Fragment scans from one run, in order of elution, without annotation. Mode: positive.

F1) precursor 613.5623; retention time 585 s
157.082,11.5 191.144,10.8 213.111,11.9 237.219,13.0 296.228,13.6 318.219,10.3 322.321,11.0 330.244,14.2 335.206,14.6 613.563,100.0

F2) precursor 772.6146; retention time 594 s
95.080,11.8 133.079,17.5 146.978,16.0 164.004,15.6 184.070,100.0 194.999,14.4 291.276,10.8 564.539,10.3 605.542,9.9 631.568,15.0

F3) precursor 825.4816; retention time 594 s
104.103,13.1 122.108,8.9 184.071,100.0 206.054,7.9 305.977,55.0 306.979,8.1 478.136,8.2 687.634,7.8 766.574,8.5 825.477,9.7

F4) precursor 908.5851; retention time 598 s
162.073,43.6 293.205,8.5 311.257,10.8 312.254,8.9 339.287,8.4 340.292,8.3 356.067,11.5 575.504,100.0 576.510,34.4 577.516,20.8

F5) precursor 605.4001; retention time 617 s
69.073,20.6 179.071,35.4 189.058,31.8 225.073,87.9 321.135,24.9 545.389,22.7 546.384,35.4 547.382,24.5 603.421,26.4 605.406,100.0

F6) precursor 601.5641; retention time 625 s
95.080,8.0 123.085,8.1 133.083,8.9 319.223,14.7 324.200,9.4 341.347,24.9 367.369,16.1 390.364,8.5 598.496,9.0 601.562,100.0

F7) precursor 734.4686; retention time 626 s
120.963,17.5 164.005,100.0 167.978,18.0 184.072,21.4 301.203,14.1 575.503,44.8 589.522,19.1 597.489,64.4 695.463,16.1 734.471,71.4

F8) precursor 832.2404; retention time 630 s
184.070,100.0 239.096,25.7 355.068,29.0 356.068,17.1 429.085,18.5 503.105,16.0 504.100,15.6 760.490,34.3 761.499,28.2 832.230,21.7

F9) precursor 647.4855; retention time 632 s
109.109,10.9 115.083,15.4 137.066,14.2 144.071,11.9 264.266,17.0 387.319,20.7 391.291,13.5 459.305,11.7 645.470,14.0 647.487,100.0

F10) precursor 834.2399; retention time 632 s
101.065,27.9 184.071,100.0 225.047,24.0 239.098,51.1 299.061,49.1 355.072,56.5 356.076,23.6 357.064,27.1 359.028,24.2 832.685,23.4

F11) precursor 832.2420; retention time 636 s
184.071,100.0 185.076,20.0 239.094,26.6 299.059,30.4 301.060,24.8 355.072,43.6 356.069,27.6 359.032,17.5 760.490,32.1 761.488,30.2

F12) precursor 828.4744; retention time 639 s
167.051,15.3 184.071,91.3 221.081,22.2 299.064,36.9 307.199,15.3 355.067,33.0 687.632,15.3 760.488,100.0 761.488,36.0 762.483,15.7

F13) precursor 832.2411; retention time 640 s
184.071,100.0 239.090,36.4 281.052,30.9 299.061,29.9 300.062,29.9 355.068,57.3 357.075,38.5 359.026,26.4 760.488,51.3 761.490,29.9

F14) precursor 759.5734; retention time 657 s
167.977,13.6 184.071,60.9 185.987,17.7 327.223,14.1 413.207,21.5 441.242,11.8 478.226,11.1 647.440,11.8 757.672,17.0 759.575,100.0

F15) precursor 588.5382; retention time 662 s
124.084,10.1 175.129,7.7 250.107,8.6 261.212,7.6 313.277,7.7 385.287,7.9 526.382,7.2 546.491,8.6 585.472,7.7 588.537,100.0

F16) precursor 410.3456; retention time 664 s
95.077,6.3 106.020,7.1 142.064,11.1 210.043,7.7 251.092,8.5 301.143,6.3 313.179,6.8 332.271,9.1 408.323,7.1 410.345,100.0

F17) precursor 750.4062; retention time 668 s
184.071,16.8 185.074,16.8 265.268,15.5 606.546,18.2 709.380,100.0 710.384,45.9 711.384,74.2 712.378,25.1 747.493,22.5 748.493,39.7

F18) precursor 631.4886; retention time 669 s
255.226,12.2 266.209,11.1 273.185,11.9 317.206,11.1 367.407,11.1 373.329,14.8 382.961,10.9 623.927,10.9 629.478,100.0 631.490,33.8

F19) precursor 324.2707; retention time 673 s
85.996,9.0 99.007,19.1 100.014,9.2 101.009,9.8 112.016,33.6 114.015,9.6 155.067,8.7 252.107,8.7 322.249,13.9 324.272,100.0

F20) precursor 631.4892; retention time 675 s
86.092,18.1 317.209,27.7 317.255,15.7 351.252,21.7 373.245,27.4 374.234,22.8 560.073,16.6 615.509,19.4 629.477,100.0 631.493,29.2

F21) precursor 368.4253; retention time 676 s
106.999,13.8 162.046,13.6 175.959,12.1 235.156,15.7 256.262,11.7 268.181,11.2 324.329,14.0 326.319,11.9 352.096,12.3 368.425,100.0

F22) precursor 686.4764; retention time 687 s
111.111,14.5 181.133,15.3 224.263,14.5 237.214,22.5 280.263,22.5 282.279,14.9 311.257,19.2 429.080,21.1 549.493,100.0 550.490,18.0

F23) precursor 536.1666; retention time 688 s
149.043,52.2 262.252,18.1 281.048,36.5 282.278,26.5 299.061,100.0 299.308,19.3 300.068,25.8 415.045,35.2 416.038,15.4 503.108,19.3

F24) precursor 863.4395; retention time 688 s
119.083,31.7 205.134,14.0 253.122,14.0 266.151,13.3 281.141,15.1 428.252,18.2 734.481,14.7 735.482,16.3 748.501,15.1 863.433,100.0

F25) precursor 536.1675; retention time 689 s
149.041,58.2 167.054,26.7 223.060,19.6 262.249,20.7 282.277,24.3 299.061,100.0 300.066,21.0 359.030,18.6 361.025,22.2 417.040,18.4

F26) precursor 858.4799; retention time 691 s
119.082,100.0 121.084,23.5 133.060,24.7 295.117,34.1 413.220,25.5 415.204,24.7 427.250,97.7 428.252,58.6 429.250,26.3 573.312,27.8

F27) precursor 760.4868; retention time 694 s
167.977,15.4 184.069,11.7 185.074,6.2 185.989,6.2 327.227,6.2 413.215,15.8 457.249,6.2 478.228,9.7 506.270,5.9 760.485,100.0

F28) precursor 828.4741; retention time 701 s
163.095,9.8 233.024,8.7 325.094,10.4 349.278,8.5 506.842,9.3 734.486,9.3 760.484,100.0 761.489,39.6 762.502,11.1 825.634,10.0

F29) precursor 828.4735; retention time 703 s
184.074,21.9 299.063,13.3 549.507,12.7 628.603,16.7 654.161,15.5 760.491,100.0 760.596,13.1 761.485,81.7 761.557,12.9 766.565,15.1

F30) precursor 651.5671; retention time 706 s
115.083,36.4 137.073,10.4 333.285,15.9 351.296,12.5 369.310,14.2 395.327,11.8 608.420,100.0 609.424,57.7 610.424,21.6 651.562,16.1

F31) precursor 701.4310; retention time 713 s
184.071,76.6 185.070,16.2 283.040,13.2 563.506,86.4 564.497,19.6 645.367,100.0 646.375,42.1 646.500,13.2 647.384,19.1 699.570,15.3

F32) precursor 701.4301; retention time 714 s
127.143,7.6 160.038,7.7 184.071,36.9 563.504,16.0 564.501,10.8 624.381,10.8 645.368,100.0 646.372,47.8 647.378,10.1 647.455,6.7

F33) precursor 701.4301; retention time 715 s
137.070,4.3 149.096,4.1 184.070,19.3 563.498,8.9 564.510,5.4 645.369,100.0 645.526,4.4 646.372,38.6 647.366,11.1 699.653,4.7

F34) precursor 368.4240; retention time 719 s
87.970,9.2 95.080,10.4 121.095,10.0 125.069,11.8 163.143,8.9 306.241,8.6 324.320,23.8 324.361,17.5 325.328,11.6 368.423,100.0

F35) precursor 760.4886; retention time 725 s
147.059,11.5 167.979,11.2 184.070,15.6 355.071,6.2 359.032,7.1 413.203,8.0 429.093,6.4 478.233,8.5 717.442,8.0 760.487,100.0

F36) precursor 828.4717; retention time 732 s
184.069,17.8 190.017,13.1 225.040,15.4 421.175,13.5 692.433,20.1 760.373,13.5 760.484,68.7 761.490,100.0 762.492,31.5 825.656,18.4

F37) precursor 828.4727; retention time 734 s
134.083,10.3 184.070,19.4 191.855,12.6 478.219,10.5 507.280,10.3 760.484,100.0 761.495,75.0 762.481,30.1 809.411,9.6 824.639,13.0

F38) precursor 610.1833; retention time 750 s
167.052,26.3 221.081,30.3 239.093,37.9 240.095,28.3 266.998,28.9 287.000,24.4 299.063,41.9 355.067,100.0 356.068,21.6 418.991,22.2

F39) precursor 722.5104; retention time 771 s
184.068,14.8 437.218,5.9 542.487,10.6 577.512,7.9 578.517,5.7 658.626,6.3 666.485,11.2 685.434,100.0 686.436,12.7 703.446,5.7

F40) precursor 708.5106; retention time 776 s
495.265,53.2 551.326,100.0 552.334,49.1 564.501,24.6 607.389,89.6 608.387,37.6 663.455,70.3 663.518,14.7 664.457,40.9 665.458,18.8

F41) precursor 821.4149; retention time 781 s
103.011,15.2 155.085,26.9 161.106,17.6 162.100,29.3 164.003,15.6 685.435,100.0 686.439,16.7 760.485,63.2 761.494,41.2 762.482,21.4

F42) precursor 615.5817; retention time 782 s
176.062,12.1 226.977,11.3 230.981,12.5 239.145,14.1 351.079,12.5 390.353,11.0 514.848,10.8 557.354,13.4 613.344,14.7 615.578,100.0

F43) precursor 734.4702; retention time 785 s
120.963,73.0 164.005,100.0 247.245,28.3 299.192,20.3 413.205,29.1 575.503,99.5 597.488,95.9 615.501,22.1 695.464,84.6 734.468,74.6

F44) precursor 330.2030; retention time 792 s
83.054,42.6 91.051,31.2 107.054,21.4 124.082,96.6 148.084,52.5 165.110,100.0 189.110,26.5 207.122,58.7 230.140,31.7 240.262,22.5

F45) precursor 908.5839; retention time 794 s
124.082,28.1 162.071,68.0 247.169,52.8 248.166,20.7 311.252,19.4 575.504,100.0 576.505,85.9 577.513,31.6 578.516,21.7 738.509,19.8

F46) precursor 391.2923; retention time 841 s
125.864,12.5 149.023,100.0 150.027,11.2 151.037,12.3 165.036,20.2 236.963,12.3 320.886,12.5 327.161,12.1 329.194,10.6 347.197,16.0

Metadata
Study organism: Homo sapiens
Instrument: maXis
Preparation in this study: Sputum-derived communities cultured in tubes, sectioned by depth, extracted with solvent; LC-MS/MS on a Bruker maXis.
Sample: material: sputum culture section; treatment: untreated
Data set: 3D WinCF Tubes
Repository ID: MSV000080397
